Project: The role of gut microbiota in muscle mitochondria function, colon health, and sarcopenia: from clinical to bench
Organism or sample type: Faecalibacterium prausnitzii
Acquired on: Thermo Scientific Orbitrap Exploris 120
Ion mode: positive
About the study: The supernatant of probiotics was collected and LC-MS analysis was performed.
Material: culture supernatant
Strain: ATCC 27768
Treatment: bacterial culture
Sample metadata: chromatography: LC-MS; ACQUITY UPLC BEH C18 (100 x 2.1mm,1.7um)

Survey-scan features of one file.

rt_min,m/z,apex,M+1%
2.27,406.2,2.2e6,-
2.27,312.2,1.7e6,-
2.27,431.3,1.5e6,-
2.27,698.4,1.3e6,43
2.27,453.3,1.3e6,27
2.27,742.5,1.1e6,35
2.27,641.4,5.0e5,-
2.27,764.5,4.8e5,-
2.27,778.5,4.8e5,-
2.27,529.2,4.7e5,-
2.27,426.2,4.7e5,-
2.27,503.3,4.5e5,-
2.27,714.4,4.4e5,-
2.27,720.4,4.3e5,-
2.27,140.1,2.7e5,-
2.27,151.1,2.7e5,-
2.27,818.5,2.3e5,-
2.27,625.4,2.2e5,-
2.28,229.2,2.8e6,-
2.28,300.1,2.2e6,-
2.28,484.3,1.8e6,-
2.28,241.2,1.8e6,-
2.28,354.2,1.6e6,-
2.28,619.4,1.6e6,-
2.28,276.1,1.5e6,-
2.28,663.4,9.7e5,-
2.28,226.1,9.0e5,-
2.28,524.3,6.2e5,-
2.28,1024.5,6.1e5,74
2.28,883.5,5.2e5,-
2.28,575.3,5.0e5,-
2.28,615.4,4.9e5,-
2.28,804.5,4.5e5,-
2.28,370.2,3.9e5,-
2.28,660.4,3.5e5,-
2.28,346.2,3.2e5,-
2.28,798.0,1.9e5,-
2.29,1002.6,1.9e6,70
2.29,483.3,1.5e6,-
2.29,166.1,1.4e6,-
2.29,459.3,8.7e5,27
2.29,197.1,7.7e5,-
2.29,209.1,7.2e5,-
2.29,523.3,6.3e5,-
2.29,584.4,5.2e5,24
2.29,612.4,5.1e5,-
2.29,822.5,4.7e5,-
2.29,570.3,4.7e5,-
2.29,271.1,4.2e5,-
2.29,715.4,3.8e5,-
2.29,797.5,3.6e5,-
2.29,642.3,3.6e5,-
2.29,707.4,3.0e5,-
2.29,538.0,3.0e5,-
2.29,159.1,2.0e5,-
2.31,303.1,3.0e6,-
2.31,441.3,2.9e6,24
2.31,432.2,2.8e6,-
2.31,231.2,2.4e6,-
2.31,174.0,2.1e6,-
2.31,407.2,2.0e6,-
2.31,306.1,2.0e6,-
2.31,447.3,1.9e6,29
2.31,769.3,1.8e6,38
2.31,265.2,1.0e6,18
2.31,651.4,7.0e5,33
2.31,325.1,5.8e5,-
2.31,730.4,3.6e5,-
2.31,83.0,3.3e5,-
2.31,785.3,3.1e5,-
2.31,819.5,2.8e5,-
2.31,190.0,2.8e5,-
2.31,396.2,2.5e5,-
2.32,572.3,2.3e6,33
2.32,467.2,1.2e6,18
2.32,418.2,9.9e5,-
2.32,255.2,9.0e5,-
2.32,597.4,7.0e5,-
2.32,594.3,6.7e5,37
2.32,489.2,3.5e5,-
2.32,537.7,2.2e5,-
2.32,820.0,2.1e5,-
2.33,123.1,2.6e6,-
2.33,510.3,2.5e6,27
2.33,291.2,1.2e6,-
2.33,362.2,1.1e6,-
2.33,181.1,8.3e5,-
2.33,567.3,3.1e5,-
2.34,457.3,1.3e6,-
2.34,176.1,4.8e5,-
2.34,414.2,3.9e5,-
2.34,525.3,2.1e5,-
2.35,352.2,1.6e6,-
2.35,348.2,1.5e6,-
2.35,135.1,9.0e5,-
2.35,397.2,8.8e5,-
2.35,445.2,5.3e5,-
2.35,760.4,4.8e5,-
2.35,247.1,4.7e5,-
2.35,446.2,4.0e5,-
2.35,191.1,3.8e5,-
2.35,567.0,3.6e5,-
2.35,732.4,3.0e5,-
2.35,736.5,2.3e5,-
2.35,445.7,1.9e5,-
2.36,98.8,2.8e6,-
2.36,365.2,2.2e6,-
2.36,98.9,1.5e6,-
2.36,927.4,1.5e6,55
2.36,345.1,1.1e6,-
2.36,528.3,1.1e6,-
2.36,101.3,8.7e5,-
2.36,455.2,8.6e5,-
2.36,669.4,7.1e5,33
2.36,401.3,6.8e5,-
2.36,72.1,5.0e5,-
2.36,582.0,4.5e5,-
2.36,101.4,4.3e5,-
2.36,260.2,3.9e5,-
2.36,599.4,3.5e5,-
2.36,863.5,3.4e5,-
2.36,687.4,3.2e5,48
2.36,581.7,3.0e5,-
2.36,841.5,2.8e5,-
2.36,792.4,2.2e5,-
2.37,564.3,2.0e6,-
2.37,166.1,1.8e6,-
2.37,118.1,1.5e6,-
2.37,167.1,1.2e6,-
2.37,538.3,1.2e6,-
2.37,201.1,9.8e5,-
2.37,645.4,9.0e5,-
2.37,709.4,7.0e5,-
2.37,613.4,6.9e5,-
2.37,677.3,6.1e5,46
2.37,496.3,5.1e5,27
2.37,371.2,4.2e5,-
2.37,774.4,3.9e5,-
2.37,647.4,3.5e5,-
2.37,482.3,3.2e5,-
2.37,693.4,3.0e5,-
2.37,384.2,2.6e5,-
2.37,598.4,2.6e5,-
2.37,172.1,2.2e5,-
2.38,493.2,2.0e6,23
2.38,988.5,1.7e6,51
2.38,590.3,1.4e6,34
2.38,521.2,8.8e5,23
2.38,610.3,6.3e5,-
2.38,588.3,5.6e5,-
2.38,497.2,4.2e5,-
2.38,502.3,3.4e5,-
2.38,249.1,2.9e5,-
2.38,608.3,2.0e5,-
2.39,546.3,2.7e6,28
2.39,658.3,2.2e6,44
2.39,516.3,1.4e6,-
2.39,120.1,1.3e6,-
2.39,70.7,6.8e5,-
2.39,1010.5,5.8e5,48
2.39,543.2,5.4e5,-
2.39,219.1,3.7e5,-
2.39,232.2,3.2e5,-
2.39,963.5,3.0e5,66
2.39,70.8,2.3e5,-
2.39,364.2,2.2e5,-
2.39,705.4,2.1e5,-
2.40,477.3,2.7e6,32
2.40,575.4,2.5e6,-
2.40,550.3,2.1e6,-
2.40,601.4,2.1e6,-
2.40,520.3,1.8e6,27
2.40,251.1,1.7e6,-
2.40,576.3,1.6e6,28
2.40,615.4,1.6e6,39
2.40,310.2,1.5e6,-
2.40,605.4,1.3e6,27
2.40,340.2,1.2e6,-
2.40,580.3,9.4e5,36
2.40,336.2,7.9e5,-
2.40,597.4,7.6e5,-
2.40,171.1,6.9e5,-
2.40,641.4,6.8e5,-
2.40,534.3,6.3e5,-
2.40,626.3,6.3e5,-
2.40,694.4,6.1e5,42
2.40,611.1,5.6e5,-
2.40,611.4,5.4e5,-
2.40,90.1,5.4e5,-
2.40,244.1,5.2e5,-
2.40,673.4,4.5e5,-
2.40,566.3,4.2e5,-
2.40,674.3,3.9e5,-
2.40,488.3,3.4e5,-
2.40,596.7,2.7e5,-
2.40,150.1,2.7e5,-
2.40,513.3,1.9e5,-
2.42,348.2,1.4e6,20
2.42,197.1,1.3e6,20
2.42,207.1,9.4e5,-
